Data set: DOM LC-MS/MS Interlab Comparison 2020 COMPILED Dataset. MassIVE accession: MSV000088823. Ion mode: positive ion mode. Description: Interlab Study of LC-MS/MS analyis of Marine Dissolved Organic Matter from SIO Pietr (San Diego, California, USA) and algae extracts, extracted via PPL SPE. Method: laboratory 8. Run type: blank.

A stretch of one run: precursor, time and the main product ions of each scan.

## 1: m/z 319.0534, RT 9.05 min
strong (>30%): 231.995 250.006 255.011 273.021 278.027
medium (5-30%): 213.985 296.038 319.054
weak (<5%): 213.091 237.001

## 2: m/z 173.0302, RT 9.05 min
strong (>30%): 122.019 150.014 173.030
medium (5-30%): 99.004 132.004 145.035 148.977

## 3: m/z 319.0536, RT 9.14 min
strong (>30%): 216.224 231.995 250.005 255.011 278.027
medium (5-30%): 213.985 216.211 237.001 273.022 296.037 319.055

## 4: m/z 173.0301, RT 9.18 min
strong (>30%): 122.019 150.014 173.030
medium (5-30%): 132.004 145.035 148.977
weak (<5%): 99.004 149.979

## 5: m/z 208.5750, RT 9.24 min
strong (>30%): 57.071 165.046 174.051 188.062
medium (5-30%): 137.015 146.020 156.040 160.031 197.067
weak (<5%): 169.036 177.056

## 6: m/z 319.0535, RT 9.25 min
strong (>30%): 219.161 231.995 250.006 255.011 273.022 278.027
medium (5-30%): 124.039 219.148 225.092 237.000 296.038 319.054
weak (<5%): 60.983 213.985

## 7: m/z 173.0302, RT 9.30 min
strong (>30%): 122.019 150.014 173.030
medium (5-30%): 99.004 132.004 145.035 148.977

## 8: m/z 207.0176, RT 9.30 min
strong (>30%): 115.964 133.975 156.991
medium (5-30%): 165.991 184.002 207.017
weak (<5%): 116.972

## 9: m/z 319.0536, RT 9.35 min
strong (>30%): 219.158 231.995 250.006 255.011 273.021 278.027
medium (5-30%): 72.012 213.985 219.144 225.091 237.001 296.038 319.055
weak (<5%): 213.090

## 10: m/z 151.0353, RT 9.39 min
strong (>30%): 87.005 110.020 128.019 151.035
medium (5-30%): 96.010 100.025 105.004 113.964 118.035 123.041 123.081 131.974 146.030
weak (<5%): 95.086

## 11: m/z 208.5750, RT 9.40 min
strong (>30%): 57.071 165.046 174.051 188.062 197.067
medium (5-30%): 137.014 146.020 160.030
weak (<5%): 177.055

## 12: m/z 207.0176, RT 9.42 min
strong (>30%): 115.964 133.975 156.991
medium (5-30%): 165.991 184.002 207.018

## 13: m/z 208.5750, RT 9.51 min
strong (>30%): 57.071 165.046 174.051 188.062 197.067
medium (5-30%): 137.014 146.020 156.040 160.031
weak (<5%): 124.011 195.807 205.941

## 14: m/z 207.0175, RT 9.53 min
strong (>30%): 115.964 133.975 156.991 207.018
medium (5-30%): 165.991 184.002

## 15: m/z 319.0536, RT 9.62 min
strong (>30%): 218.853 231.995 250.005 255.011 278.027
medium (5-30%): 213.985 218.840 221.907 237.000 268.015 273.021 296.037 305.850 319.054

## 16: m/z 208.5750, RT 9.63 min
strong (>30%): 57.071 165.046 174.051 188.062
medium (5-30%): 137.015 156.041 160.031 197.067
weak (<5%): 146.020

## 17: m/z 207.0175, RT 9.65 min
strong (>30%): 115.964 133.975 156.991 207.018
medium (5-30%): 165.991 184.002

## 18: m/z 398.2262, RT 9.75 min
strong (>30%): 216.137 398.226
medium (5-30%): 65.053 264.180 330.199 357.147
weak (<5%): 63.027 69.898 70.029 161.054 363.036

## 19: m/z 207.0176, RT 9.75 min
strong (>30%): 115.964 133.975 156.991 207.018
medium (5-30%): 165.991 184.002

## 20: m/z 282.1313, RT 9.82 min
strong (>30%): 282.131
medium (5-30%): 219.214 219.227
weak (<5%): 76.038 122.963 267.324

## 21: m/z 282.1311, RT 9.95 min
strong (>30%): 282.131
weak (<5%): 58.917 70.925 119.992 188.090 192.179

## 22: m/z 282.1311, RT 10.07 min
strong (>30%): 282.131
weak (<5%): 107.122 108.049 115.971 162.934 273.949

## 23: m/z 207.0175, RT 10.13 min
strong (>30%): 115.964 133.975 156.991 207.018
medium (5-30%): 80.948 165.991 184.002

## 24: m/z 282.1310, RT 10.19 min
strong (>30%): 282.131
weak (<5%): 71.022 129.835 141.869

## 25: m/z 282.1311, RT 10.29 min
strong (>30%): 282.131
medium (5-30%): 220.875 220.892 220.904
weak (<5%): 79.066 105.975 220.858 220.882 241.844 262.041

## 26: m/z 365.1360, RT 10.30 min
strong (>30%): 214.770 365.136
weak (<5%): 319.225

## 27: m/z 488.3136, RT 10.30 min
strong (>30%): 331.130 387.193
medium (5-30%): 175.016 275.068
weak (<5%): 83.050 231.078

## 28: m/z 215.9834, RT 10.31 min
strong (>30%): 133.930 142.996 151.941 160.023 174.957
medium (5-30%): 57.071 95.050 169.952 192.967 215.984
weak (<5%): 142.004 159.031

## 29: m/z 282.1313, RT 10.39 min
strong (>30%): 282.131
medium (5-30%): 220.863
weak (<5%): 112.095 126.121 172.086 172.790 219.961 220.846 220.879 220.890 220.900 220.910 266.998 278.897

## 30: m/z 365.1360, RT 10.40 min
strong (>30%): 365.136
medium (5-30%): 219.214 219.227
weak (<5%): 79.019 241.125 250.094 294.765 319.224

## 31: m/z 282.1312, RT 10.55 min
strong (>30%): 214.970 282.131

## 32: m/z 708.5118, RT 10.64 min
strong (>30%): 439.204 495.266 551.329 607.392 663.454
medium (5-30%): 220.917 383.141
weak (<5%): 100.987 135.013 235.928 550.133

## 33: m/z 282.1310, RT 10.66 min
strong (>30%): 282.131
medium (5-30%): 220.920
weak (<5%): 67.988 96.994 215.781 220.900 220.908 274.278

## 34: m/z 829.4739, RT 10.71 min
strong (>30%): 603.459
medium (5-30%): 291.193 365.230 717.167
weak (<5%): 353.268 591.245 717.239

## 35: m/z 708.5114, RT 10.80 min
strong (>30%): 439.203 495.266 551.328 607.391 663.454
medium (5-30%): 220.885 220.909 220.922 383.140
weak (<5%): 220.932 327.077

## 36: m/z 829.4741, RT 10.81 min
strong (>30%): 291.193 603.459
medium (5-30%): 365.230 829.471
weak (<5%): 313.273 347.220

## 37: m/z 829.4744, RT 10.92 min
strong (>30%): 603.459
medium (5-30%): 217.055 291.193 313.274 365.230 829.471
weak (<5%): 591.244

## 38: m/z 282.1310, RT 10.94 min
strong (>30%): 215.177 282.131
weak (<5%): 77.938 200.201 267.893

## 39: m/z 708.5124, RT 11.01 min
strong (>30%): 439.204 495.266 551.329 607.391 663.454
medium (5-30%): 383.139
weak (<5%): 137.179 531.363

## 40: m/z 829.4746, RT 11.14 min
strong (>30%): 215.219 603.460
medium (5-30%): 215.206 291.193 365.230 829.474
weak (<5%): 347.221

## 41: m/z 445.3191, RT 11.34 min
strong (>30%): 214.903 214.916 404.292 422.302 445.316
medium (5-30%): 172.092 216.990 359.027
weak (<5%): 51.972 88.878 122.959 131.047 162.958 201.229

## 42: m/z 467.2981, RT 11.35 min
strong (>30%): 421.292 467.298
medium (5-30%): 220.913 220.930 220.941 220.952 339.183 380.207
weak (<5%): 102.047 111.030 170.172 180.852 256.167 276.122

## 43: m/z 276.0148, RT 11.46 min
strong (>30%): 167.994 276.015
medium (5-30%): 109.029 166.986 220.902 220.931
weak (<5%): 110.036 169.990 220.941

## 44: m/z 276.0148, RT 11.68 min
strong (>30%): 167.994 215.032 276.015
medium (5-30%): 109.029 166.986 215.019
weak (<5%): 169.989

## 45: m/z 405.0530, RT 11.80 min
strong (>30%): 215.816 405.053
medium (5-30%): 328.014
weak (<5%): 52.969 119.103 157.979 173.844 185.042 219.003 232.963 296.043

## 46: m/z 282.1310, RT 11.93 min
strong (>30%): 282.131
weak (<5%): 69.071 72.045 149.133 200.201 235.817 272.920

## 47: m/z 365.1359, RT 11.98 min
strong (>30%): 365.136
medium (5-30%): 220.893 220.911 220.929 220.940 242.248 319.225 324.326
weak (<5%): 70.887 72.079 74.939 76.909 101.974 243.100

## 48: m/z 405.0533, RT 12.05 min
strong (>30%): 215.924 405.053
medium (5-30%): 328.014
weak (<5%): 68.977 125.139 160.086 163.210 166.943 185.042 241.291 270.281 315.194 374.263

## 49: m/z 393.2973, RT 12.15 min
strong (>30%): 215.928 393.298
medium (5-30%): 135.006 150.935 215.916 244.306 301.683 347.220 363.951
weak (<5%): 55.983 72.902 87.977 208.141

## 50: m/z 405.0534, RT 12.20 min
strong (>30%): 214.773 405.053
medium (5-30%): 328.014
weak (<5%): 219.003 296.041

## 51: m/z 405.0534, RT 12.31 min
strong (>30%): 405.053
medium (5-30%): 217.138 217.151 328.014
weak (<5%): 67.936 76.918 79.065 123.878 219.003 262.082 296.042

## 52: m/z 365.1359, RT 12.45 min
strong (>30%): 215.129 365.136
medium (5-30%): 319.225
weak (<5%): 166.056 243.098 315.945

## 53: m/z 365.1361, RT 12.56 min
strong (>30%): 215.825 365.136
medium (5-30%): 319.225
weak (<5%): 59.981 123.966 176.119 186.898 228.268 348.068

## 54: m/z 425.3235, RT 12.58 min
strong (>30%): 425.323
weak (<5%): 186.023 333.205

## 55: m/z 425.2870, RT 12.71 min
strong (>30%): 425.287
weak (<5%): 59.028 62.978 65.927 89.060 116.107 258.186 329.170 387.277

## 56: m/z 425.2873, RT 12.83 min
strong (>30%): 425.288
medium (5-30%): 218.859
weak (<5%): 98.119 123.990 170.154 218.872 301.957 331.952 337.800 338.027 357.149

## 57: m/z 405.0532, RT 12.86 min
strong (>30%): 405.053
medium (5-30%): 218.142 328.014
weak (<5%): 101.882 142.041 270.206 307.115 312.791 364.355

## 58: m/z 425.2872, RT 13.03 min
strong (>30%): 425.288
weak (<5%): 83.101 88.943 98.902 117.982 123.917 164.195 195.130 350.071 412.265

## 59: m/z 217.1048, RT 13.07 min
strong (>30%): 217.105
medium (5-30%): 80.949 90.977 214.782
weak (<5%): 107.967

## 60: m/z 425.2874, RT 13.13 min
strong (>30%): 425.288
weak (<5%): 53.027 110.074 168.918
